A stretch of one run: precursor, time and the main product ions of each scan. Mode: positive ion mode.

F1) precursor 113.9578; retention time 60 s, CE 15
major, above 30% of base peak at m/z 76.998.

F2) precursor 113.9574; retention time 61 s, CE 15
major, above 30% of base peak at m/z 56.090, 90.907, 66.452, 89.560, 65.416, 101.496, 55.460.

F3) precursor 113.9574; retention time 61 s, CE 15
major, above 30% of base peak at m/z 95.100.

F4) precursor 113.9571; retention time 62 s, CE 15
major, above 30% of base peak at m/z 72.930, 93.092, 83.089.
moderate, 5-30% at m/z 52.073, 88.971, 91.894.

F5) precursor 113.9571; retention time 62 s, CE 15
major, above 30% of base peak at m/z 105.138.

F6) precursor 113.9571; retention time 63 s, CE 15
major, above 30% of base peak at m/z 109.339, 77.306, 94.760, 64.142, 77.936, 64.563.

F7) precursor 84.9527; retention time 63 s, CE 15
major, above 30% of base peak at m/z 79.813.

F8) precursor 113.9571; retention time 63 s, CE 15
major, above 30% of base peak at m/z 87.543, 113.955.

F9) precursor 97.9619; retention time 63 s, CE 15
major, above 30% of base peak at m/z 97.062.

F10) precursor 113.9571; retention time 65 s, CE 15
major, above 30% of base peak at m/z 71.830, 59.911, 68.727, 62.518.
moderate, 5-30% at m/z 87.772, 85.690, 58.058, 59.549, 87.439, 81.915.

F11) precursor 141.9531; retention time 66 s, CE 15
major, above 30% of base peak at m/z 103.932, 110.662.

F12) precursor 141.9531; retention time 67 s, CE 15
major, above 30% of base peak at m/z 100.947, 115.047.

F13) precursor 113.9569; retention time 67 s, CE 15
major, above 30% of base peak at m/z 91.993, 73.857.
moderate, 5-30% at m/z 81.358.

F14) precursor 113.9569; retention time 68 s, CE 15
major, above 30% of base peak at m/z 102.889, 101.062.

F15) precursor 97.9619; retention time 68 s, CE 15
major, above 30% of base peak at m/z 77.985, 66.482, 85.793, 82.053, 83.624, 91.524.
moderate, 5-30% at m/z 54.452.

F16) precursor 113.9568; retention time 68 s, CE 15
major, above 30% of base peak at m/z 73.182.

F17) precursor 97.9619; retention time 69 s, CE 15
major, above 30% of base peak at m/z 56.531, 95.138.

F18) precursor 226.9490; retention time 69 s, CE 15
major, above 30% of base peak at m/z 163.869, 70.068, 141.872, 62.010, 155.122, 209.066, 53.052, 89.956.
moderate, 5-30% at m/z 153.049, 220.012, 76.956, 74.044, 86.958.

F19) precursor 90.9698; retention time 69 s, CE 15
major, above 30% of base peak at m/z 77.299.

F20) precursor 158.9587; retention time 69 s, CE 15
major, above 30% of base peak at m/z 116.043.

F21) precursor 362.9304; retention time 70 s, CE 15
major, above 30% of base peak at m/z 90.970, 92.977, 326.188, 164.867.
moderate, 5-30% at m/z 229.084, 94.879, 262.859, 341.752.

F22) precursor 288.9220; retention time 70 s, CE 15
major, above 30% of base peak at m/z 201.057, 154.866, 276.890, 262.059, 98.929, 173.051.

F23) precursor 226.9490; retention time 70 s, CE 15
major, above 30% of base peak at m/z 97.961, 214.023.

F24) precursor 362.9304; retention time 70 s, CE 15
major, above 30% of base peak at m/z 90.970, 272.958, 310.873, 241.742.
moderate, 5-30% at m/z 140.902, 164.917, 262.836, 207.011, 158.959, 156.886.

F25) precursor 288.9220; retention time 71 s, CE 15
major, above 30% of base peak at m/z 128.869, 230.906, 249.041, 161.003, 235.891, 107.965, 109.870, 216.109.
moderate, 5-30% at m/z 204.845, 173.864.

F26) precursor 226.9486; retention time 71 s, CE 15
major, above 30% of base peak at m/z 68.881, 111.014, 196.892, 100.927.

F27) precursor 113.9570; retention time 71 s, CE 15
major, above 30% of base peak at m/z 97.413, 111.292.

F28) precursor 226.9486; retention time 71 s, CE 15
major, above 30% of base peak at m/z 204.828, 154.989, 113.877, 125.012, 124.889.

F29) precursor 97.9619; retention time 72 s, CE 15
major, above 30% of base peak at m/z 92.887, 62.296, 67.246, 60.667, 79.815, 60.315, 52.677, 84.711, 68.747, 81.736.
moderate, 5-30% at m/z 60.208.

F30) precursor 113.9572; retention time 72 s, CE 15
major, above 30% of base peak at m/z 100.299, 111.307, 67.674, 72.927.

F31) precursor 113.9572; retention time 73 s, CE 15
major, above 30% of base peak at m/z 60.628.

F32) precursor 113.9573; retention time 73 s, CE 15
major, above 30% of base peak at m/z 94.992, 54.079, 58.795, 94.885.
moderate, 5-30% at m/z 76.167, 54.531, 97.674.

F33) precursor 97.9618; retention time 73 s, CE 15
major, above 30% of base peak at m/z 60.704.

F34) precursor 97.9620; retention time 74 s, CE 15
major, above 30% of base peak at m/z 85.097, 69.076, 52.990, 54.982.

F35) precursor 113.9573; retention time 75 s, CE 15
major, above 30% of base peak at m/z 55.272.

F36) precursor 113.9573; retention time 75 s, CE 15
major, above 30% of base peak at m/z 108.990, 55.469, 98.921, 69.154.

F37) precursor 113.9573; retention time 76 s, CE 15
major, above 30% of base peak at m/z 77.501, 113.955.
moderate, 5-30% at m/z 83.292.

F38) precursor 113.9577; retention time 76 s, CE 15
major, above 30% of base peak at m/z 82.321, 100.982, 51.327, 54.310.

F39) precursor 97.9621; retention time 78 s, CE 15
major, above 30% of base peak at m/z 85.069, 57.408, 67.428, 83.334, 63.841.

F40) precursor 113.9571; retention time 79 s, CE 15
major, above 30% of base peak at m/z 92.896.
moderate, 5-30% at m/z 112.235.

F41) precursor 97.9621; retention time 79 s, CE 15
major, above 30% of base peak at m/z 91.375.

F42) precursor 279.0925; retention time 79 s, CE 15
major, above 30% of base peak at m/z 201.043, 279.096.
moderate, 5-30% at m/z 173.047, 202.047, 145.015, 195.875, 153.063.
minor, below 5% at m/z 171.032, 183.030, 248.988, 140.912, 172.862, 202.871.

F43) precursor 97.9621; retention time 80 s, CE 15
major, above 30% of base peak at m/z 50.970, 74.036, 70.088, 74.107.

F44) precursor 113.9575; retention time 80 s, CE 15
major, above 30% of base peak at m/z 100.053.
moderate, 5-30% at m/z 76.694.

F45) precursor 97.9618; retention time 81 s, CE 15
major, above 30% of base peak at m/z 74.183, 67.394.

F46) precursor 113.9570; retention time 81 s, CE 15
major, above 30% of base peak at m/z 52.609, 71.315, 111.088.

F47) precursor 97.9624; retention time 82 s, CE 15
major, above 30% of base peak at m/z 61.884, 67.605, 82.972.

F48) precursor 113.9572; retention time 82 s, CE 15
major, above 30% of base peak at m/z 70.994, 75.881.

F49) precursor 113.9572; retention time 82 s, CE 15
major, above 30% of base peak at m/z 72.932.

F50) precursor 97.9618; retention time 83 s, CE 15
major, above 30% of base peak at m/z 57.300, 75.313, 75.029.
moderate, 5-30% at m/z 51.738, 87.593.

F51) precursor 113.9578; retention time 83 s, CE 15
major, above 30% of base peak at m/z 107.561, 62.795.

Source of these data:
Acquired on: Waters SYNAPT G2-S
